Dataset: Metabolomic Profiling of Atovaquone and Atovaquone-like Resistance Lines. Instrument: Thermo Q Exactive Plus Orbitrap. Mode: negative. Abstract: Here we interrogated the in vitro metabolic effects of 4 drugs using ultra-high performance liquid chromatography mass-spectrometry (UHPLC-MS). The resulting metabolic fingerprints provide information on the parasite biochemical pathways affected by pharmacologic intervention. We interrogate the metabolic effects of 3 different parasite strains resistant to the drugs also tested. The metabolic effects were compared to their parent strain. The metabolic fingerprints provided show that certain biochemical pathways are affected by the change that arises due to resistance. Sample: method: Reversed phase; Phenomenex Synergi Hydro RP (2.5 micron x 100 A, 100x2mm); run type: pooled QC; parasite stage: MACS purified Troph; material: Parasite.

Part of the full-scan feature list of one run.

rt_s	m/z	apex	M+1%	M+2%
865	169.087	2.5e5	-	-
865	159.122	1.5e5	-	-
866	159.081	3.0e5	-	-
866	159.138	1.4e5	-	-
866	368.244	1.2e5	36	-
866	740.188	1.1e5	-	-
866	219.124	1.1e5	-	-
866	159.143	9.5e4	-	-
867	289.166	1.8e5	-	-
867	246.120	1.4e5	-	-
867	217.125	1.3e5	-	-
867	386.255	9.9e4	-	-
867	258.139	9.7e4	-	-
867	131.071	7.2e5	7	-
867	404.265	4.5e5	23	-
867	318.229	3.7e5	-	-
867	264.131	2.8e5	11	-
867	269.137	2.4e5	22	23
867	221.120	2.3e5	-	-
867	217.061	1.9e5	-	-
867	255.091	1.4e5	-	-
867	343.099	1.3e5	-	-
867	316.249	1.2e5	-	-
867	185.099	1.1e5	-	-
867	335.208	1.0e5	-	-
867	285.132	9.9e4	-	-
868	265.127	5.2e5	10	-
868	326.202	4.9e5	-	-
868	317.092	4.8e5	13	-
868	202.113	4.1e5	-	-
868	323.109	3.9e5	13	-
868	204.109	3.8e5	-	-
868	259.136	3.4e5	18	-
868	247.116	3.3e5	10	105
868	417.181	1.9e5	-	-
868	517.269	1.8e5	25	-
868	523.286	1.7e5	30	-
868	195.079	1.6e5	-	-
868	257.080	1.5e5	-	-
868	248.116	1.5e5	-	-
868	238.978	1.4e5	-	-
868	158.817	1.3e5	28	-
868	123.120	1.1e5	-	-
868	279.062	9.7e4	-	-
868	359.227	9.5e4	-	-
869	398.061	1.4e5	-	-
869	223.116	9.1e4	-	-
869	332.208	9.1e4	-	-
870	183.102	2.8e5	10	-
870	317.197	1.8e5	27	-
870	423.198	1.8e5	22	-
870	159.076	1.4e5	-	-
870	525.235	1.3e5	41	-
870	204.113	1.2e5	-	-
870	358.224	3.6e5	-	-
870	142.020	3.3e5	-	-
870	159.117	2.7e5	-	-
870	465.230	2.6e5	19	-
870	339.179	2.3e5	19	-
870	159.078	1.3e5	-	-
870	652.193	1.1e5	-	-
870	306.077	1.1e5	-	-
870	399.095	1.0e5	-	-
871	239.090	2.8e5	-	-
871	315.182	2.0e5	-	-
871	159.067	1.8e5	-	-
871	299.138	1.5e5	-	-
871	356.147	1.4e5	-	-
871	397.060	1.0e5	-	-
872	603.262	3.1e5	29	-
872	655.297	1.2e5	37	-
872	337.164	1.2e5	-	-
873	453.213	4.6e5	26	-
873	123.618	3.6e5	-	-
873	344.143	3.4e5	-	-
873	395.111	2.6e5	-	-
873	446.349	2.0e5	31	-
873	595.276	1.6e5	32	-
873	429.086	1.5e5	-	-
873	360.130	7.3e5	16	-
873	163.061	7.1e5	6	-
873	334.115	6.5e5	7	31
873	584.381	6.1e5	32	5
873	439.159	3.4e5	20	-
873	159.083	3.2e5	-	-
873	159.124	2.5e5	-	-
873	401.182	2.2e5	21	-
873	670.329	1.5e5	52	-
873	237.074	1.2e5	-	-
873	179.471	9.5e4	-	-
874	231.087	1.8e5	-	-
874	191.092	1.3e5	-	-
875	327.179	5.7e5	17	-
875	313.163	2.2e5	-	-
875	159.084	1.3e5	-	-
876	432.333	1.3e5	-	-
876	309.093	1.1e5	-	-
877	291.181	5.0e5	14	-
877	191.090	2.2e5	-	-
877	313.183	1.9e5	-	-
877	344.208	1.5e5	-	-
877	250.115	1.4e5	-	-
877	303.076	1.3e5	-	-
877	213.074	1.3e5	-	-
877	251.111	2.7e5	-	-
878	374.255	6.7e5	23	-
878	143.108	4.0e5	10	22
878	226.070	2.6e5	-	-
878	214.145	2.1e5	-	-
878	341.079	1.5e5	-	-
878	683.166	1.5e5	-	-
879	389.266	1.2e5	29	-
879	285.255	1.1e5	-	-
879	159.088	9.7e4	-	-
880	403.281	1.8e5	22	-
880	333.192	1.4e5	-	-
880	196.134	1.3e5	-	-
880	344.183	1.5e5	-	-
881	258.098	3.4e5	12	17
881	224.129	2.7e5	16	-
881	316.213	1.8e5	19	-
881	111.082	7.2e5	8	-
881	198.114	3.4e5	-	-
881	238.072	2.5e5	13	-
881	243.171	1.6e5	-	-
881	294.170	1.3e5	-	-
882	274.166	5.1e5	-	-
882	230.140	2.2e5	15	-
882	402.250	1.6e5	24	-
882	203.093	1.4e5	-	-
882	264.137	4.0e5	12	33
882	632.095	3.0e5	27	-
882	493.094	1.5e5	36	-
882	279.148	1.3e5	-	-
882	287.125	1.0e5	-	-
883	259.166	1.2e5	-	-
884	242.213	2.5e5	-	-
884	188.093	1.6e5	-	-
884	204.124	9.8e4	-	-
884	485.097	9.7e4	38	-
884	225.113	5.0e5	-	-
884	254.067	1.2e5	-	-
884	495.223	1.1e5	-	-
884	305.551	9.4e4	-	-
885	459.246	2.9e5	24	-
885	357.085	1.1e5	-	-
886	359.125	5.7e5	-	-
886	442.208	4.9e5	26	-
886	584.380	2.9e5	36	-
886	369.189	2.5e5	-	-
886	429.086	1.4e5	-	-
886	536.236	1.3e5	-	-
886	421.162	1.1e5	-	-
886	464.615	1.0e5	74	-
886	455.229	3.4e5	24	-
886	323.131	3.1e5	18	-
886	163.061	2.9e5	-	-
886	123.009	2.4e5	-	-
886	217.072	2.1e5	-	-
886	615.283	1.4e5	-	-
886	371.171	1.1e5	-	-
886	315.544	9.4e4	-	-
886	233.103	9.4e4	-	-
887	595.276	7.0e5	35	7
887	655.297	5.0e5	33	-
887	602.265	3.8e5	-	-
887	172.070	2.3e5	-	-
887	621.273	9.6e4	-	-
888	159.066	3.3e5	-	-
888	387.166	2.0e5	-	-
888	399.166	1.5e5	-	-
888	379.137	1.3e5	-	-
888	336.112	5.4e5	8	-
888	401.182	4.8e5	25	-
888	512.323	4.6e5	31	-
888	453.213	4.6e5	26	-
888	360.162	4.2e5	-	-
888	179.471	2.4e5	-	-
888	487.218	2.2e5	32	-
888	328.250	1.9e5	-	-
888	469.208	1.9e5	34	-
888	901.404	1.3e5	-	-
888	538.266	1.3e5	39	-
888	427.197	1.0e5	-	-
888	515.144	9.6e4	-	-
889	395.111	7.1e5	18	-
889	299.141	3.8e5	-	-
889	440.162	1.9e5	-	-
889	498.087	1.7e5	54	-
889	197.082	1.2e5	-	-
889	165.019	4.2e5	-	-
889	457.208	4.2e5	25	-
889	530.629	9.7e4	-	-
890	389.556	6.6e5	30	-
890	538.626	4.4e5	46	-
890	180.033	2.6e5	-	-
890	479.178	1.9e5	-	-
890	169.051	1.6e5	-	-
890	381.558	1.4e5	28	-
890	485.239	1.3e5	-	-
